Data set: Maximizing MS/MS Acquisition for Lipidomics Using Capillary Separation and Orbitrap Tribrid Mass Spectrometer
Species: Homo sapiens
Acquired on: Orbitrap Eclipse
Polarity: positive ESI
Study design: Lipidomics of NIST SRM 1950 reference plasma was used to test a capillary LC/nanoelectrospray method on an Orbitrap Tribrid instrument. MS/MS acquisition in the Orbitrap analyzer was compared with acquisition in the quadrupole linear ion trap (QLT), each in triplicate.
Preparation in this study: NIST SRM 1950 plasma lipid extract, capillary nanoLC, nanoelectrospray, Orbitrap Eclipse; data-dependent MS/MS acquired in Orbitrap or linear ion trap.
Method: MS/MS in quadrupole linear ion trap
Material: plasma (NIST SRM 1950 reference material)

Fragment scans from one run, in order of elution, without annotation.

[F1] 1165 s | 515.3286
459.3120 (1000), 403.3030 (491), 413.3000 (165), 347.1360 (83), 401.2520 (36), 124.9531 (32)

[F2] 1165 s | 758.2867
184.0300 (1000), 475.9970 (519), 520.0120 (319), 299.0400 (302), 359.0090 (197), 415.0400 (137), 355.0380 (120), 429.0470 (113), 237.1970 (82), 221.1581 (60), 148.9321 (51), 83.0841 (50), 73.0020 (46), 224.9051 (46), 281.1221 (46), 68.9820 (42), 239.2141 (42), 553.0140 (42), 503.1120 (41), 167.0130 (40), 86.0020 (38), 510.8911 (33)

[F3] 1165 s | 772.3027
489.9830 (1000), 491.0421 (668), 535.0770 (285), 295.3030 (266), 269.2990 (246), 533.9850 (240), 83.0940 (223), 69.0520 (221), 184.1240 (215), 97.0900 (167), 268.2981 (167), 74.0021 (107), 729.4440 (104), 294.3241 (88), 239.0790 (83), 98.0920 (74), 85.0370 (73), 84.0000 (73), 71.0570 (71), 112.1440 (70), 534.4431 (64), 689.2130 (41)

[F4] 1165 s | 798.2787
184.0050 (1000), 430.2971 (473), 486.3240 (348), 429.2970 (289), 149.0000 (243), 485.3180 (191), 615.3231 (110), 104.1181 (99), 413.2720 (84), 166.9320 (81), 160.9860 (80), 394.7790 (62), 626.8760 (57), 496.2860 (57), 119.0141 (53), 758.1541 (52), 139.0640 (51), 615.7220 (43), 407.3830 (42), 320.1200 (40), 240.1580 (38), 486.9740 (38)

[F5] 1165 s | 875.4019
88.1040 (1000), 184.1450 (403), 89.0930 (176), 693.9001 (77), 328.3980 (76), 83.0090 (64), 585.0511 (62), 104.0700 (60), 403.1190 (54), 449.8390 (53), 699.2281 (51), 455.3260 (48), 848.4600 (46), 617.4810 (45), 619.0470 (44), 780.3210 (43), 121.1540 (42), 389.3030 (41), 87.0860 (41), 358.0710 (38), 229.0690 (38), 508.2570 (37)

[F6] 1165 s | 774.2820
311.3250 (1000), 310.2831 (480), 184.0400 (265), 541.8751 (167), 509.9130 (161), 109.0450 (149), 297.1710 (132), 578.0540 (124), 97.1020 (124), 81.0801 (116), 95.0070 (113), 123.1141 (96), 467.8960 (92), 715.0060 (90), 604.9680 (88), 83.1140 (87), 267.1750 (78), 268.3230 (77), 591.0460 (75), 513.7471 (75), 425.7390 (69), 279.2800 (67)

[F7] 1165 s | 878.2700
184.0240 (1000), 590.1190 (907), 88.0640 (191), 154.0440 (148), 125.9940 (132), 85.9981 (126), 95.0530 (106), 238.1790 (99), 508.4510 (96), 140.0821 (92), 212.2171 (89), 73.9820 (79), 226.2231 (72), 108.9920 (68), 579.9820 (63), 441.5020 (62), 99.9221 (60), 89.0970 (60), 672.6560 (59), 189.1340 (59), 301.1290 (54), 810.7831 (51)

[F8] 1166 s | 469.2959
397.2701 (1000), 369.3170 (325), 413.1960 (178), 184.0361 (154), 144.9830 (134), 368.4200 (125), 329.3250 (110), 157.0390 (99), 111.0090 (98), 94.9130 (91), 102.1291 (87), 347.3650 (82), 434.2831 (78), 201.9851 (77), 84.9570 (77), 451.0510 (75), 185.0000 (70), 409.1700 (69), 81.0550 (61), 328.2191 (60), 452.0370 (58), 205.1180 (55)

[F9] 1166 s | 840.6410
227.1640 (1000), 340.3930 (160), 184.0740 (150), 341.2660 (52)

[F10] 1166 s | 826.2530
184.0580 (1000), 305.2081 (646), 297.2791 (467), 417.0021 (317), 348.2090 (303), 693.0720 (292), 304.3230 (262), 702.5551 (259), 355.1260 (239), 668.0261 (235), 534.6090 (209), 684.8360 (207), 255.1410 (204), 452.0160 (201), 308.3800 (197), 284.9000 (196), 473.0181 (196), 206.9340 (196), 664.4840 (193), 767.8630 (191), 376.3220 (189), 690.1330 (185)

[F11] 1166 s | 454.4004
313.3101 (1000), 142.0401 (745), 88.0460 (82), 419.3961 (46)

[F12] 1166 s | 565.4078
104.0910 (1000), 509.4180 (254), 105.0920 (232), 184.0370 (128), 409.3070 (115), 86.0230 (58), 353.2530 (42)

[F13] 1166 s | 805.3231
310.3070 (1000), 184.0260 (122), 95.0650 (107), 414.2090 (103), 413.4290 (100), 109.1220 (98), 415.0770 (65), 249.2781 (50), 97.0000 (49), 282.1941 (46), 267.2370 (44), 770.4781 (43), 310.7530 (41), 81.0741 (41), 185.0700 (32)

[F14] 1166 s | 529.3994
184.0381 (1000), 104.0831 (755), 511.4560 (232), 86.0580 (52), 473.3050 (47)

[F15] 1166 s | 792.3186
184.0661 (1000), 774.3380 (664), 490.9910 (544), 475.9691 (497), 489.9900 (364), 185.1150 (301), 295.2881 (279), 534.8630 (259), 83.0960 (229), 534.0020 (217), 296.3661 (190), 269.3360 (171), 68.9740 (168), 98.1360 (138), 268.2990 (130), 491.9390 (118), 535.8441 (113), 95.0431 (108), 535.3270 (101), 519.8630 (99), 71.0061 (92), 536.3271 (87)

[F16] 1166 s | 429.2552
373.1941 (1000), 317.1841 (322), 359.0591 (70), 204.0891 (43), 203.1260 (38), 56.9271 (31)

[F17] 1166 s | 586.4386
102.1320 (1000), 103.1080 (219), 431.2870 (64), 531.3051 (64), 486.3240 (51), 475.3441 (46), 528.4830 (43), 430.2341 (39), 569.4280 (38)

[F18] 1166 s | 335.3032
95.0851 (1000), 319.2570 (912), 81.1020 (900), 69.0540 (835), 109.0260 (701), 149.0401 (668), 83.0740 (667), 97.0571 (610), 98.0770 (604), 120.9910 (591), 56.9680 (519), 123.1281 (483), 301.1910 (483), 134.9560 (389), 133.0530 (385), 111.1180 (373), 151.0490 (361), 85.0161 (301), 66.9390 (275), 84.0400 (271), 137.0731 (271), 125.1280 (257)

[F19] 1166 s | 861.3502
74.0070 (1000), 183.9980 (744), 507.2851 (447), 861.3621 (280), 401.1970 (219), 310.1710 (189), 843.2551 (183), 283.2580 (172), 124.9810 (158), 521.1481 (156), 81.0730 (152), 123.1370 (133), 102.1001 (126), 601.8110 (118), 83.0411 (118), 108.9571 (117), 805.5450 (114), 615.0990 (112), 595.0931 (107), 641.8951 (104), 111.0440 (98), 801.1940 (97)

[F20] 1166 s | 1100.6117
310.0830 (1000), 313.1841 (578), 625.9370 (409), 617.3381 (366), 822.4700 (321), 536.1130 (265), 802.1680 (255), 545.0600 (237), 481.2160 (237), 96.9190 (222), 191.1781 (186), 147.9520 (180), 371.0670 (169), 709.1810 (160), 423.1270 (158), 251.8271 (145), 645.0190 (143), 713.3440 (135), 395.0060 (133), 242.8980 (130), 757.0150 (127), 87.0370 (122)

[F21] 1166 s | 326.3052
326.3070 (1000), 88.0400 (636), 56.9761 (199), 58.9680 (195), 183.0080 (124), 70.9420 (119), 95.0400 (97), 82.9870 (91), 85.0570 (89), 241.9730 (88), 120.9911 (82), 97.0570 (82), 68.9880 (81), 81.0751 (68), 123.1001 (55), 61.9730 (55), 165.0630 (54), 202.0420 (53), 84.0841 (47), 58.0340 (44), 311.1930 (44), 309.1840 (39)

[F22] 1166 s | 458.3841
127.0900 (1000), 181.0200 (495), 385.2040 (361), 203.2160 (352), 199.0720 (341), 308.3150 (317), 233.0760 (277), 402.2370 (260), 109.0820 (229), 441.3660 (166), 74.1020 (111), 70.9670 (109), 195.0940 (102), 209.2511 (100), 165.0190 (97), 159.0160 (87), 381.3030 (80), 133.0950 (77), 56.9110 (76), 367.1441 (74), 152.9080 (73), 401.2910 (70)

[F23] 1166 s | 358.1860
99.0540 (1000), 100.0780 (432), 341.2981 (408), 71.0551 (203), 56.9680 (197), 95.0900 (161), 270.1190 (146), 81.0810 (130), 85.0230 (111), 97.0480 (86), 83.0510 (85), 54.9531 (65), 225.9621 (61), 73.0380 (60), 176.9720 (56), 123.0760 (53), 269.1421 (40), 111.0620 (38), 66.9230 (35), 121.0840 (34), 149.0760 (33), 285.2101 (33)

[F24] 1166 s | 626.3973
429.2690 (1000), 485.3250 (761), 239.1171 (168), 221.0750 (121), 368.3701 (116), 223.0360 (113), 240.0990 (99), 241.0750 (99), 371.0170 (93), 295.0821 (85), 297.0620 (77), 148.9780 (73), 227.0450 (72), 142.1190 (72), 373.2170 (72), 313.2140 (70), 300.9401 (57), 224.9430 (52), 226.0930 (46), 314.3450 (43), 298.9091 (42), 222.0730 (41)

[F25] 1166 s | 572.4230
88.0380 (1000), 89.0851 (196), 517.3300 (64), 443.3270 (50), 486.3701 (47), 485.3040 (33), 141.0940 (30)

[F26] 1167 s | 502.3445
430.2721 (1000), 486.3271 (792), 299.0650 (181), 429.3500 (148), 447.3660 (120), 485.2630 (94), 391.1890 (80), 167.0060 (68), 201.1980 (68), 430.7830 (63), 121.0180 (63), 344.9010 (60), 467.3720 (54), 148.9770 (48), 89.0311 (43), 362.1420 (38), 111.0200 (38), 180.8901 (37), 70.9830 (36), 309.3770 (32), 347.3251 (32), 133.0011 (31)

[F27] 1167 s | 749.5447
184.1020 (1000), 86.0930 (49), 413.2270 (42), 211.1490 (40)

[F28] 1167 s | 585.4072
529.3730 (1000), 473.3420 (999), 417.2190 (144), 100.0820 (79), 567.5480 (57)

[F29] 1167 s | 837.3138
183.9980 (1000), 109.1100 (732), 782.0750 (559), 81.0120 (506), 283.3120 (499), 551.3141 (445), 280.2000 (431), 306.2710 (375), 154.8380 (361), 356.9900 (322), 82.8900 (321), 216.8450 (316), 79.0201 (304), 324.2381 (289), 398.8060 (266), 483.1580 (264), 364.0750 (251), 200.9990 (244), 106.8890 (228), 465.3880 (221), 622.8940 (217), 85.0450 (212)

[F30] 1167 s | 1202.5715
413.1830 (1000), 812.1921 (556), 812.5441 (425), 663.2961 (108), 875.5600 (79), 619.7640 (70), 518.4960 (70), 414.9030 (67), 317.0680 (66), 1162.8940 (61), 512.5810 (55), 494.9080 (51), 563.1720 (47), 619.1960 (47), 833.9640 (46), 914.5510 (45), 782.8950 (42), 289.3350 (40), 358.8020 (40), 813.1270 (39), 916.0820 (37), 266.9110 (35)
